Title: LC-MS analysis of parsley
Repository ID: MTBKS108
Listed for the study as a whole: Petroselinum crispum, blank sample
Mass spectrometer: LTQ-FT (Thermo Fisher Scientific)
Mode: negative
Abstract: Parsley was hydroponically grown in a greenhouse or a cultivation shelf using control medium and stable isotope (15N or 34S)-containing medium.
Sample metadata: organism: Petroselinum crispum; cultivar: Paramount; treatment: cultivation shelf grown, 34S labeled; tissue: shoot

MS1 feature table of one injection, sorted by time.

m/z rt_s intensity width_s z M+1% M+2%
399.1426 1685 3.2e4 14 1 19 -
1120.6254 1685 2.8e4 18 - - -
1127.6530 1685 2.5e4 18 - - -
959.6875 1685 2.5e4 16 - - -
1124.1282 1685 2.4e4 18 - - -
221.1022 1685 2.4e4 16 - - -
549.1664 1685 2.3e4 14 - - -
563.1033 1685 2.2e4 10 - - -
1122.3744 1685 2.2e4 18 - - -
753.3034 1687 1.2e5 10 1 32 9
416.1410 1687 9.8e4 21 1 14 -
809.3296 1687 6.5e4 12 1 32 8
825.3237 1687 6.2e4 22 1 31 11
483.1123 1687 4.8e4 22 1 15 -
760.2090 1687 4.4e4 14 1 37 -
843.1050 1687 4.4e4 18 - - -
562.9560 1687 3.7e4 18 - - -
517.7199 1687 3.6e4 18 2 42 -
221.1033 1687 3.5e4 10 - - -
519.2149 1687 3.5e4 18 1 29 -
750.2110 1687 3.4e4 16 - - -
614.7451 1687 3.3e4 18 - - -
562.0760 1687 3.3e4 18 - - -
612.6505 1687 3.2e4 18 - - -
962.2554 1687 3.2e4 16 - - -
967.4325 1687 3.0e4 16 - - -
516.9756 1687 2.9e4 18 - - -
747.0941 1687 2.9e4 16 - - -
823.2712 1687 2.8e4 12 1 32 -
748.6494 1687 2.7e4 16 - - -
677.0282 1687 2.6e4 16 - - -
455.1770 1687 2.6e4 18 - - -
561.1993 1687 2.6e4 22 - - -
560.3246 1687 2.2e4 18 - - -
481.1364 1687 2.2e4 18 - - -
610.5701 1689 2.3e4 18 - - -
691.2665 1691 7.9e4 15 1 24 -
553.1776 1691 3.5e4 13 1 22 -
597.2037 1691 2.7e4 13 1 43 -
700.2664 1693 2.3e4 13 - - -
409.1714 1696 6.2e4 19 1 21 -
347.0983 1699 7.1e4 15 1 12 -
391.1609 1701 6.6e4 15 1 22 -
435.1143 1701 3.5e4 12 1 20 -
409.1350 1701 3.3e4 12 1 18 -
249.0978 1706 2.9e4 9 - - -
455.1407 1708 3.8e4 14 1 17 -
455.1770 1708 2.7e4 16 - - -
405.1403 1710 1.0e5 16 - - -
749.2366 1710 6.4e4 12 1 29 -
361.1142 1710 6.3e4 21 1 16 -
655.2432 1710 3.4e4 16 - - -
479.1411 1710 2.8e4 19 1 22 -
677.2516 1713 1.0e5 12 1 25 7
345.0829 1713 4.0e4 19 1 14 -
475.1676 1715 2.3e4 23 - - -
674.2527 1717 1.1e5 14 1 21 5
631.2104 1717 7.8e4 14 1 19 5
253.0930 1717 7.4e4 71 1 9 -
919.2379 1717 5.1e4 14 1 29 -
640.0955 1717 5.1e4 17 1 12 -
587.1571 1717 4.6e4 9 1 22 9
339.0935 1717 4.5e4 17 1 10 -
380.1566 1717 4.1e4 12 - - -
609.1662 1717 3.6e4 17 1 26 -
751.2320 1717 3.5e4 17 1 40 -
427.1100 1717 3.2e4 19 1 14 -
935.1999 1720 4.7e4 14 1 34 17
611.1421 1720 3.2e4 14 1 18 -
207.0874 1720 2.5e4 19 - - -
617.2308 1720 2.3e4 17 1 21 -
765.2685 1722 1.1e5 12 1 28 8
639.2152 1722 3.2e4 14 1 23 -
749.2735 1722 2.6e4 21 1 31 -
471.1725 1724 7.7e4 14 1 17 -
703.2317 1724 3.2e4 14 1 35 -
655.2457 1727 5.9e4 14 1 27 -
774.1525 1727 3.3e4 19 1 31 -
449.2030 1731 2.3e4 14 1 18 -
429.1615 1731 2.3e4 14 - - -
407.1559 1731 2.2e4 14 1 11 -
380.1563 1736 4.6e4 14 1 13 -
635.2044 1739 8.1e4 9 1 20 -
309.1191 1739 3.3e4 14 - - -
387.1145 1739 2.2e4 9 - - -
361.1141 1741 1.2e5 14 1 15 -
603.2145 1741 1.1e5 14 1 22 3
345.0828 1741 5.1e4 14 1 12 -
299.0773 1741 2.3e4 14 1 13 -
645.2252 1743 8.6e4 14 1 24 6
589.2353 1743 3.2e4 16 1 27 -
785.2730 1746 1.2e5 14 1 32 8
295.1036 1746 7.8e4 19 1 14 -
625.1393 1746 7.4e4 16 1 23 -
789.3047 1746 5.2e4 14 1 32 -
573.2044 1746 4.7e4 14 1 22 -
640.0950 1746 3.1e4 14 1 17 -
935.1987 1746 2.6e4 14 1 29 -
479.1411 1748 3.8e4 16 1 23 -
600.2150 1748 3.0e4 14 1 25 -
